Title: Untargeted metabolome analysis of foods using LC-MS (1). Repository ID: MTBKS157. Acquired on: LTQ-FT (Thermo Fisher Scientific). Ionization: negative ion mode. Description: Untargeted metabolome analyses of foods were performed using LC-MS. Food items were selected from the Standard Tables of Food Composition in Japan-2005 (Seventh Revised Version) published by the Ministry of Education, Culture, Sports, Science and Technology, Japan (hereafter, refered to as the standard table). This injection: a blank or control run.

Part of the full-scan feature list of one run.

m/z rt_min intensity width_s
789.211 46.21 7.6e2 89
616.852 46.21 5.5e2 183
394.601 46.28 6.3e2 34
424.956 46.28 5.8e2 37
517.472 46.28 4.6e2 21
516.235 46.31 7.9e2 370
519.965 46.35 5.1e2 97
460.366 46.35 4.8e2 17
957.136 46.41 5.7e2 133
394.594 46.47 7.6e2 13
424.948 46.47 7.1e2 19
613.817 46.60 8.1e2 24
749.429 46.67 6.1e2 65
394.604 46.71 6.2e2 11
1266.986 46.75 6.5e2 32
450.226 46.75 4.9e2 59
263.132 46.82 1.0e3 26
552.444 46.82 5.9e2 12
424.960 46.82 4.9e2 17
394.607 46.85 5.8e2 14
451.073 46.89 5.0e2 59
261.117 46.93 9.5e2 27
552.461 46.97 8.5e2 13
516.729 46.97 5.2e2 117
219.105 46.97 5.1e2 33
690.558 47.06 1.1e3 40
552.452 47.06 5.4e2 70
394.611 47.06 5.4e2 51
613.833 47.09 8.8e2 49
424.965 47.09 5.3e2 38
690.575 47.12 9.1e2 18
789.224 47.19 6.5e2 24
789.180 47.26 6.9e2 18
963.544 47.26 5.9e2 87
219.845 47.26 4.8e2 34
638.061 47.30 4.6e2 23
424.951 47.33 5.7e2 18
221.842 47.33 4.7e2 21
957.141 47.37 5.2e2 35
424.958 47.42 5.3e2 8
233.122 47.46 5.0e2 23
517.597 47.46 5.0e2 112
613.791 47.51 8.4e2 15
690.513 47.54 9.7e2 15
219.106 47.71 7.7e2 19
1118.885 47.82 6.3e2 456
219.845 47.82 6.1e2 43
450.225 47.87 6.2e2 95
747.872 47.92 5.4e2 76
275.132 47.92 4.8e2 19
690.537 47.97 9.4e2 18
394.599 48.00 6.5e2 24
424.948 48.00 6.0e2 20
424.961 48.06 8.0e2 35
451.072 48.09 5.2e2 60
394.607 48.12 7.0e2 50
690.546 48.15 9.2e2 56
552.434 48.15 7.3e2 16
1109.383 48.18 6.6e2 27
638.058 48.18 4.8e2 11
247.137 48.18 4.7e2 16
613.839 48.31 1.1e3 27
789.214 48.38 6.7e2 40
394.611 48.38 6.1e2 32
448.542 48.38 5.3e2 564
1104.884 48.38 4.8e2 16
219.845 48.45 5.4e2 51
424.967 48.52 6.6e2 23
565.612 48.52 4.8e2 14
690.568 48.55 1.1e3 27
201.095 48.55 5.0e2 21
520.969 48.58 5.2e2 40
613.817 48.69 8.7e2 16
1266.987 48.69 6.9e2 30
424.950 48.69 5.6e2 14
552.436 48.73 7.5e2 14
789.193 48.77 6.8e2 14
747.871 48.85 4.8e2 54
219.105 48.90 1.4e3 40
275.132 48.90 5.9e2 46
558.585 48.90 4.9e2 14
424.976 49.00 6.0e2 18
219.845 49.00 4.6e2 21
690.584 49.03 9.7e2 21
789.237 49.03 7.4e2 18
394.624 49.03 5.7e2 16
460.390 49.03 5.3e2 18
201.095 49.03 5.0e2 18
394.620 49.08 4.9e2 21
406.902 49.11 9.4e2 113
221.842 49.11 4.6e2 46
517.596 49.20 4.8e2 40
1182.979 49.20 4.5e2 193
613.833 49.25 1.0e3 18
518.093 49.25 9.1e2 219
789.201 49.25 8.1e2 18
502.227 49.25 4.9e2 41
449.382 49.29 5.3e2 58
502.218 49.32 4.6e2 15
613.825 49.35 1.1e3 38
552.444 49.35 7.5e2 52
519.965 49.35 6.8e2 245
789.206 49.39 6.5e2 30
1381.075 49.42 6.8e2 33
424.959 49.42 6.8e2 25
690.540 49.53 1.0e3 41
219.845 49.53 5.7e2 57
460.361 49.53 5.2e2 31
963.544 49.57 5.6e2 89
613.835 49.62 1.2e3 31
690.562 49.62 1.1e3 26
1065.994 49.62 9.2e2 89
221.842 49.62 5.5e2 19
1165.989 49.67 1.7e3 2408
517.596 49.67 5.7e2 14
424.967 49.75 8.8e2 30
552.454 49.75 8.0e2 37
613.815 49.80 9.1e2 19
521.220 49.80 4.6e2 23
394.612 49.85 6.5e2 54
1109.503 49.89 6.6e2 27
450.225 49.89 5.5e2 76
219.846 49.89 4.9e2 25
516.729 49.93 5.5e2 41
747.873 49.93 5.0e2 51
277.148 49.98 5.9e2 20
1266.986 49.98 4.9e2 55
690.583 50.02 8.2e2 21
565.610 50.02 5.2e2 34
449.944 50.09 6.0e2 278
1381.104 50.09 5.5e2 19
1109.544 50.14 8.1e2 22
958.415 50.14 4.7e2 53
394.618 50.17 6.7e2 19
424.973 50.17 6.4e2 24
527.077 50.21 7.0e2 46
219.845 50.21 5.1e2 48
275.132 50.21 4.6e2 55
613.863 50.26 1.0e3 15
552.466 50.43 8.8e2 31
502.241 50.43 4.9e2 23
1166.991 50.47 5.6e2 26
450.507 50.57 8.8e2 538
1381.129 50.74 6.6e2 25
520.969 50.74 5.1e2 116
690.583 50.78 9.9e2 25
613.851 50.78 9.3e2 35
789.238 50.78 8.3e2 22
1282.974 50.78 8.0e2 38
552.469 50.78 6.2e2 11
450.790 50.78 5.9e2 118
450.225 50.78 5.3e2 17
460.393 50.78 5.0e2 27
449.382 50.78 4.8e2 49
394.622 50.80 7.0e2 34
752.564 50.80 5.1e2 30
1104.893 50.90 5.5e2 17
261.152 50.90 4.7e2 93
517.596 50.94 5.0e2 21
277.148 50.98 1.3e3 36
552.452 50.98 7.4e2 11
1109.591 50.98 7.3e2 24
424.967 50.98 6.5e2 60
394.612 50.98 6.4e2 18
448.542 50.98 5.0e2 123
613.832 51.02 8.2e2 17
219.846 51.02 6.9e2 47
275.132 51.09 1.1e3 35
247.137 51.09 5.4e2 253
331.158 51.09 5.2e2 63
394.602 51.13 8.7e2 32
233.121 51.17 9.8e2 23
552.458 51.17 8.1e2 26
1109.622 51.17 7.9e2 10
789.227 51.22 6.8e2 15
394.619 51.22 6.2e2 85
1381.111 51.22 6.2e2 13
219.845 51.22 5.9e2 54
516.729 51.22 5.2e2 61
502.235 51.22 4.7e2 26
690.555 51.30 1.2e3 41
448.262 51.30 7.6e2 474
613.821 51.35 1.2e3 21
747.871 51.35 5.8e2 48
289.148 51.40 6.3e2 29
261.153 51.44 6.1e2 45
406.902 51.52 1.2e3 186
690.569 51.52 9.8e2 31
302.985 51.57 1.0e3 15
284.974 51.57 4.6e2 10
747.871 51.66 6.1e2 22
289.148 51.82 6.9e2 29
842.118 51.82 6.3e2 18
261.153 51.87 6.5e2 56
516.729 51.87 5.0e2 65
403.215 51.87 4.8e2 72
520.970 51.87 4.7e2 10
1381.123 51.91 8.1e2 21
520.090 51.91 7.2e2 328
233.121 51.95 1.3e3 98
219.846 51.99 6.4e2 28
690.558 52.03 1.0e3 41
448.541 52.03 5.1e2 37
613.858 52.28 7.8e2 19
613.850 52.32 1.0e3 19
690.581 52.32 1.0e3 7
450.226 52.32 6.7e2 178
552.446 52.44 6.3e2 16
670.716 52.48 5.5e2 16
842.119 52.50 4.9e2 17
849.075 52.50 4.6e2 30
789.212 52.55 8.4e2 19
565.610 52.55 4.8e2 25
613.837 52.58 1.2e3 19
517.596 52.58 6.4e2 104
502.231 52.58 5.6e2 17
1166.992 52.63 4.6e2 30
1109.706 52.70 8.2e2 40
448.542 52.70 5.2e2 26
1348.941 52.73 1.2e3 102
613.842 52.73 1.1e3 57
221.842 52.79 5.1e2 60
690.567 52.85 1.2e3 57
552.456 52.85 9.0e2 60
394.612 52.90 7.7e2 46
516.730 52.90 5.9e2 101
387.221 52.90 5.4e2 23
389.237 52.90 5.3e2 12
527.077 52.90 5.1e2 38
261.153 52.94 7.4e2 28
233.121 53.02 1.5e3 41
502.237 53.02 6.1e2 32
247.137 53.02 5.0e2 25
690.554 53.07 8.8e2 31
331.158 53.07 5.2e2 54
565.609 53.11 5.6e2 41
219.845 53.26 8.7e2 32
1182.979 53.26 5.7e2 56
613.851 53.29 7.4e2 24
451.072 53.34 6.8e2 34
1266.989 53.34 6.4e2 17
747.872 53.34 5.4e2 72
460.390 53.34 4.8e2 11
1166.989 53.39 5.4e2 28
424.964 53.43 7.7e2 47
519.965 53.43 7.0e2 98
613.829 53.48 1.2e3 53
1381.076 53.48 5.8e2 18
357.986 53.48 5.5e2 26
234.125 53.48 4.8e2 34
387.221 53.48 4.6e2 37
291.163 53.58 4.5e2 80
215.111 53.63 8.4e2 26
221.842 53.68 6.0e2 73
613.816 53.73 1.2e3 15
690.536 53.73 1.1e3 11
424.953 53.73 7.7e2 15
502.216 53.73 6.7e2 17
963.545 53.73 6.2e2 113
460.364 53.73 5.3e2 47
345.174 53.78 5.5e2 50
303.200 53.82 5.0e2 49
387.221 53.86 4.7e2 23
552.451 53.91 8.4e2 64
690.551 53.96 1.4e3 24
394.605 53.96 8.3e2 44
1356.567 53.96 5.1e2 21
558.588 53.96 5.1e2 21
517.473 53.96 4.7e2 29
1118.885 54.06 7.8e2 415
747.873 54.06 5.3e2 53
403.216 54.06 4.9e2 41
421.263 54.11 5.7e2 50
1182.978 54.11 4.6e2 30
261.153 54.21 7.3e2 91
565.608 54.21 4.7e2 41
424.970 54.26 4.6e2 36
613.834 54.31 1.2e3 43
1348.942 54.31 1.2e3 56
789.203 54.31 8.3e2 70
1381.082 54.31 7.8e2 64
394.609 54.31 7.1e2 95
448.542 54.31 6.6e2 83
527.077 54.31 5.4e2 29
450.789 54.31 5.3e2 12
520.968 54.31 5.2e2 26
552.443 54.36 9.3e2 66
460.369 54.36 5.5e2 45
247.137 54.41 1.0e3 61
958.412 54.41 4.8e2 33
289.184 54.46 5.1e2 116
423.224 54.50 6.3e2 11
1266.987 54.50 6.0e2 66
613.807 54.50 5.9e2 20
517.597 54.54 4.7e2 45
613.818 54.59 1.1e3 48
394.600 54.59 8.3e2 20
552.433 54.59 7.3e2 20
558.586 54.74 5.5e2 40
371.226 54.74 4.7e2 35
291.163 54.79 1.3e3 19
789.204 54.79 9.3e2 99
1182.979 54.79 6.4e2 49
394.603 54.79 5.7e2 10
221.843 54.84 6.8e2 66
219.845 54.84 6.4e2 22
291.163 54.92 1.6e3 31
1065.996 54.92 1.1e3 48
423.224 54.92 4.6e2 53
460.380 54.97 5.4e2 37
303.163 55.02 9.4e2 39
394.616 55.02 7.5e2 17
613.852 55.07 1.2e3 41
789.233 55.07 7.6e2 36
520.090 55.07 7.5e2 229
517.472 55.07 5.7e2 12
1343.903 55.12 1.3e3 151
1348.941 55.12 1.3e3 114
1166.992 55.17 6.0e2 27
451.072 55.22 6.7e2 229
467.232 55.22 5.6e2 66
552.447 55.27 9.4e2 27
1104.885 55.27 5.1e2 24
552.466 55.32 8.1e2 44
424.978 55.32 6.4e2 15
394.624 55.32 5.2e2 33
1354.020 55.37 1.2e3 130
453.253 55.37 4.6e2 78
233.155 55.37 4.5e2 30
377.218 55.37 4.5e2 67
289.148 55.42 1.1e3 44
690.573 55.42 1.0e3 15
424.972 55.42 5.9e2 12
247.137 55.47 1.2e3 60
448.541 55.47 6.1e2 112
305.179 55.52 5.0e2 39
299.027 55.56 1.0e3 18
690.549 55.56 7.1e2 21
219.845 55.61 6.7e2 69
842.120 55.61 4.9e2 33
690.561 55.66 1.3e3 125
502.231 55.66 5.7e2 33
613.837 55.71 1.3e3 12
424.966 55.71 8.4e2 33
1282.972 55.71 8.0e2 21
552.453 55.71 8.0e2 42
747.871 55.71 5.6e2 60
417.195 55.76 4.6e2 77
690.581 55.81 1.0e3 27
389.236 55.81 6.2e2 94
613.828 55.96 1.1e3 39
424.960 55.96 6.2e2 36
552.444 56.01 9.1e2 21
371.226 56.01 4.7e2 48
517.596 56.06 5.2e2 63
353.215 56.06 4.7e2 62
958.408 56.11 5.6e2 42
303.200 56.16 6.0e2 42
552.471 56.21 9.3e2 86
565.612 56.26 6.0e2 66
1166.992 56.26 5.9e2 45
558.585 56.26 5.3e2 18
357.247 56.31 5.2e2 86
424.966 56.36 5.5e2 42
275.168 56.41 1.0e3 86
219.845 56.41 6.7e2 86
460.388 56.41 5.2e2 30
613.854 56.56 1.2e3 39
394.624 56.56 6.8e2 95
406.902 56.61 1.3e3 116
289.184 56.61 7.1e2 56
221.842 56.61 5.5e2 60
357.192 56.61 4.8e2 27
747.872 56.66 6.4e2 21
369.210 56.66 5.1e2 75
690.598 56.66 4.8e2 30
405.231 56.66 4.7e2 27
345.156 56.76 5.4e2 21
460.393 56.76 5.3e2 33
345.174 56.76 5.1e2 36
377.218 56.81 5.5e2 51
690.583 56.86 1.1e3 50
789.238 56.86 8.2e2 33
1282.976 56.86 6.2e2 45
1109.884 56.91 7.2e2 27
953.758 56.91 4.9e2 21
518.093 56.96 1.1e3 662
552.450 56.96 1.0e3 30
303.163 56.96 8.4e2 47
448.542 56.96 6.0e2 77
219.845 57.01 7.1e2 38
752.564 57.05 6.0e2 59
449.382 57.10 5.8e2 271
385.206 57.10 4.7e2 30
613.832 57.15 1.3e3 33
519.965 57.15 7.2e2 158
670.717 57.15 6.2e2 212
552.461 57.20 8.2e2 18
433.226 57.20 6.1e2 68
406.902 57.30 1.1e3 77
